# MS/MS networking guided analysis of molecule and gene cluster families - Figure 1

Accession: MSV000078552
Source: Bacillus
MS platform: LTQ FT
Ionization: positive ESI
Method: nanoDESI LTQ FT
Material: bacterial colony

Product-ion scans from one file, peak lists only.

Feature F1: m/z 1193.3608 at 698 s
strong (>30%): 1132.374 1133.357 1030.384 1131.316
medium (5-30%): 1029.421 868.270 867.282 1031.343 1012.357 1174.438 1011.406 1072.285 869.340 1173.435 849.434 706.212 1175.432
weak (<5%): 850.396 1073.412 705.256 1071.333 1134.333 1013.342 689.326 970.378 969.379

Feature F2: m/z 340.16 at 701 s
strong (>30%): 322.327 304.361
medium (5-30%): 331.024 321.216 330.222 323.266 251.233 331.953 333.312 305.354 208.227 227.244 283.349 296.259 250.190 268.199 279.187
weak (<5%): 234.293 264.928 294.282 295.216 309.282 269.263 317.017 226.202 178.204 327.699 192.220 148.952 316.082 164.183 152.155 242.257 312.089 177.220 166.187

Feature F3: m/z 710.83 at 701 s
strong (>30%): 692.363 691.379 693.404 367.185 701.242 666.386 694.476 365.133
medium (5-30%): 700.326 595.281 665.487 366.218 596.254 674.321 581.430 582.409 368.194 578.406 580.403 667.499 543.271 597.251 527.392 564.361 673.346 562.211 701.991 579.490 594.366 577.250 547.395 647.533 495.301 589.518 638.266 688.587

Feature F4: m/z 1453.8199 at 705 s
strong (>30%): 1433.547 1434.816 1374.658 1321.104 1451.862 1408.757 1431.505 1193.321 1139.853 625.356 1407.518 1192.096 1392.063 969.107 1176.218 1333.388 851.560 1436.784 919.465 1432.361 1175.171 1424.477 1435.876 1319.857 1290.492 1034.095 1405.497 1385.741 1238.041 1337.618 1150.784 1013.189 1406.556 948.240 1393.779 1229.281

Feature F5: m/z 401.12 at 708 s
strong (>30%): 382.333 383.295 384.293 229.122 288.350 286.202 230.165 178.066 245.176 287.211
medium (5-30%): 251.225 244.223 217.190 270.209 356.325 215.153 187.121 299.206 283.197 393.725 355.429 366.392 365.253 271.271 250.221 385.357 357.303 285.338 253.266 311.287 315.118 301.283 272.216 364.426 242.285 351.257

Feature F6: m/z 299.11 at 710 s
strong (>30%): 213.132 195.068
medium (5-30%): 136.110 214.113
weak (<5%): 281.198 271.235 196.193 127.160

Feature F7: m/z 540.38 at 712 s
strong (>30%): 522.290 521.283 531.295 523.256 530.148
medium (5-30%): 532.056 496.293 426.347 411.229 425.392 408.174 440.225 495.264 427.381 424.398 504.341 524.302 420.211 423.405 480.256 478.413 497.450 422.194 412.307 409.423 479.197 517.084 450.150 410.306 407.239 503.512 359.203 505.471 393.186 453.451 197.191

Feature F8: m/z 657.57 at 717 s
strong (>30%): 638.318 639.314 647.517 640.346
medium (5-30%): 543.355 612.460 648.396 525.301 541.567 542.483 621.399 527.468 544.415 613.479 537.221 528.310 494.343 485.401 510.362 430.290 622.386 511.307 649.109 540.470 551.561 592.525 428.276 526.337 509.343 620.418 627.165 596.541 492.292 590.545 591.591 484.354

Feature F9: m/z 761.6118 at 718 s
strong (>30%): 743.376 742.337 744.290
medium (5-30%): 717.443 527.457 645.469 646.438 647.444 716.402 751.448 725.474 752.376 533.329 631.571 671.341 643.313 718.470 629.256 614.414 724.503 633.328 680.251 700.379 615.397 644.482 745.391 630.435 640.356 613.324 632.385 648.390 598.324 595.374 641.423 731.448 687.547

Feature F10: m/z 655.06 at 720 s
strong (>30%): 637.419 636.504 646.224
medium (5-30%): 644.810 539.325 526.464 527.268 645.498 522.302 508.341 638.420 635.543 596.602 610.370 541.274 542.228 611.257 525.476 528.386 524.182 556.364 593.416 624.218 590.440 632.788 410.349 509.331 540.274 538.307 619.375 510.227 492.306 489.553 312.272 588.916 507.391

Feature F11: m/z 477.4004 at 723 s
strong (>30%): 458.381 459.293 263.194
medium (5-30%): 460.195 441.353 461.294 305.163 359.315 365.209 345.183 432.185 357.151 361.269 329.285 347.256 433.214 348.304 387.050 346.123 428.317 362.330 363.276 314.253 364.310 315.177 360.246 262.298 446.412 281.120 434.186 330.237 469.489 379.420 278.223 371.386 377.361

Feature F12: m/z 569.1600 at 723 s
strong (>30%): 509.234 389.237 551.224 365.229 550.269
medium (5-30%): 558.905 407.375 559.575 439.350 552.228 453.355 524.363 449.269 510.154 226.087 455.374 437.374 533.453 553.245 390.167 305.144 479.263
weak (<5%): 556.291 366.277 347.210 506.231 495.465 525.256 451.407 422.260 540.546 539.660 227.090 440.400 421.363 472.369

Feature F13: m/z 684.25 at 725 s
strong (>30%): 666.382 665.386 674.617 667.423 673.905
medium (5-30%): 568.448 639.185 664.635 569.345 527.360 555.453 570.388 640.258 647.348 528.274 567.495 341.178 456.262 554.253 648.310 623.343 553.335 552.318 453.461 641.354 536.320 571.504 516.888 566.356 622.458 526.674 609.402 560.015 661.266 626.370 550.460

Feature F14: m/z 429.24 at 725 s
strong (>30%): 410.289 411.266 420.130 203.149 419.153 412.237 229.254
medium (5-30%): 420.882 215.231 244.204 206.064 339.311 315.251 187.127 384.251 245.160 392.267 297.212 217.184 379.178 230.225 413.288 282.329 314.170 393.254 129.077 249.212 345.061 321.708 422.375 298.169 371.176 300.148 313.198 368.346 329.366

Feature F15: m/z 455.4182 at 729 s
strong (>30%): 438.211 437.230 446.048 436.245 445.133 447.091 341.226 229.218
medium (5-30%): 343.239 372.227 439.282 308.207 420.349 342.215 284.328 338.266 323.259 325.210 324.190 340.326 245.292 233.168 419.423 275.171 326.186 411.230 442.771 395.231 337.312 410.193 443.725 385.385 366.116 339.221 227.209 429.378

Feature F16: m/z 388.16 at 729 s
strong (>30%): 370.287 369.210 371.286 378.073 274.303 270.245 372.345 379.073 276.256 256.217
medium (5-30%): 147.176 352.238 345.314 229.251 214.985 379.731 353.286 271.230 258.278 328.393 240.215 217.232 272.193 344.402 241.261 239.240 166.172 354.278 351.287 157.166 261.262 243.237 329.299 226.231 185.091 299.264

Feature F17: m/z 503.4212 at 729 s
strong (>30%): 485.344 484.402 486.363
medium (5-30%): 494.103 493.299 371.319 389.231 494.867 385.312 387.256 467.333 357.300 403.385 487.448 288.300 388.248 374.222 375.306 373.280 459.267 355.288 276.262 468.331 243.247 260.252 354.194 390.269 386.184 372.248 369.350 275.185 258.226 460.285 370.405 356.307 458.403

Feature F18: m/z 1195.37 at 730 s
strong (>30%): 1134.438 1032.412 1176.632 690.247
medium (5-30%): 1175.804 1135.469 1031.212 1133.644 1014.267 689.310 1177.528 869.547 852.360 1184.776 1013.281 870.427 1033.389 1037.676 1073.785 1158.490 929.995 1131.679 691.233 1062.515 1150.373 972.440 1178.960 1079.522 1164.416 1064.760 1118.564 1015.231 1162.927 950.393 1115.276 1160.369

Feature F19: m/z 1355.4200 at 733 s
strong (>30%): 1293.333 1294.336 1191.377 1295.376 1192.368 1029.310
medium (5-30%): 1030.327 1193.343 1173.395 867.295 1296.419 1174.374 1031.357 1336.378 1175.401 1012.314 868.266 1011.398 1233.280 1013.345 849.177 1234.229 1335.276 1132.300 1194.428 689.345 1235.102
weak (<5%): 1337.379 1338.361 1131.279 850.101 1236.174 705.227 869.362 851.508

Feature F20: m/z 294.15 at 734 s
strong (>30%): 276.231 275.332 277.222 285.261 247.198 118.114
medium (5-30%): 234.172 233.061 231.286 249.304 175.174 287.342 176.054 257.934 270.988 147.122 235.193 213.204 257.088 204.225 155.935 219.190 259.183 286.308 229.228 215.175
weak (<5%): 195.215 245.254 207.265 203.171 205.249 255.919 264.230 250.301 274.204 156.970

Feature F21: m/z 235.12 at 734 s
strong (>30%): 162.123 166.133 110.098 207.205 217.149 216.114
medium (5-30%): 218.092 190.124 138.175 117.094 163.129 167.101 191.181 171.114 188.218
weak (<5%): 208.145 189.205 198.122 206.048 148.161 99.094

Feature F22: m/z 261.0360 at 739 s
strong (>30%): 243.211 148.076 242.202 244.226
medium (5-30%): 147.070 252.292 197.249 215.209 226.263 186.175
weak (<5%): 251.310 224.109 237.876 136.026 171.098 120.099

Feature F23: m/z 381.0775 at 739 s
strong (>30%): 371.252 363.310 362.254 372.199 344.400 364.355 345.268
medium (5-30%): 159.099 249.206 296.225 334.238 250.232 267.142 203.107 314.299 156.177 322.841 245.135 337.307 369.374 357.175 328.844 352.000 356.004 375.074 261.247 316.697 324.253 213.188 253.278 340.104 331.377 374.431 218.264 372.892 199.192

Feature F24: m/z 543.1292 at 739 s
strong (>30%): 525.412 524.473 526.232 534.250 533.323 428.283 535.010 381.387
medium (5-30%): 321.243 358.234 531.501 430.490 426.311 363.234 410.247 523.760 520.961 482.893 413.482 453.134 470.897 313.873 477.878 443.214 499.549 371.365 469.705 447.258 199.961 479.219 506.409 513.325 341.339 498.314 496.445 487.522

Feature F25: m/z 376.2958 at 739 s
strong (>30%): 357.261 358.249 359.256 260.206
medium (5-30%): 147.141 243.128 228.074 244.115 129.103 229.205 258.199 226.162 340.331 242.220 345.139 286.118 247.155 285.280 294.153 205.091 369.929 264.284 368.442 201.245 211.099 330.370 245.205 262.303 301.290 270.285 230.093 360.398 339.313 200.205 331.303 334.318

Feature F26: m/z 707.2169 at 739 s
strong (>30%): 687.352 685.697 686.487 695.021 688.483 543.219 660.423 366.364
medium (5-30%): 362.370 588.242 557.387 696.084 645.376 669.340 585.405 575.325 452.261 573.384 500.302 661.395 590.494 559.492 367.256 589.358 670.461 641.113 363.117 591.440 525.055 556.614 574.318 682.630 651.330 598.285 607.256 483.265

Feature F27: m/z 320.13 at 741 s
strong (>30%): 301.203 303.217 302.236 204.165 261.182
medium (5-30%): 310.191 311.015 260.159 229.254 313.064 185.172 205.100 283.147 284.200 129.058 187.162 304.208 230.243 291.066 311.878 313.830 215.122 206.197 262.261 276.343 155.180 244.098 275.259 296.844 273.250 259.253 214.175 147.121 200.221
weak (<5%): 257.246 188.164

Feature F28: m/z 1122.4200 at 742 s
strong (>30%): 1104.512 1103.365 1105.591 798.073 788.607 1040.952 1023.385 972.733 1079.489 1060.251 915.400 1091.751 849.048 1068.822 1086.574 1077.559 1106.426 1004.178 1007.491
medium (5-30%): 941.361 959.261 1112.546 1006.839 832.214 1096.309 1042.597 1049.190 692.748 963.581 647.259 1078.413 648.201 930.231 869.243 934.674 805.668

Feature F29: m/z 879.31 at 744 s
strong (>30%): 860.344 861.434 862.449 760.049
medium (5-30%): 877.556 764.484 836.522 765.499 790.506 844.259 859.428 749.130 863.483 834.427 746.757 835.453 815.726 689.254 781.585 615.512 869.715 857.681 356.279 856.673 630.351 814.673 842.677 713.308 787.990 850.463 825.442 649.694 669.481 731.571 747.843 760.759

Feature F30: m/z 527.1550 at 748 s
strong (>30%): 365.088 347.175 467.191
medium (5-30%): 509.274 366.233 348.299 468.221 510.298 305.138
weak (<5%): 508.509 185.218 518.058 407.203 203.125
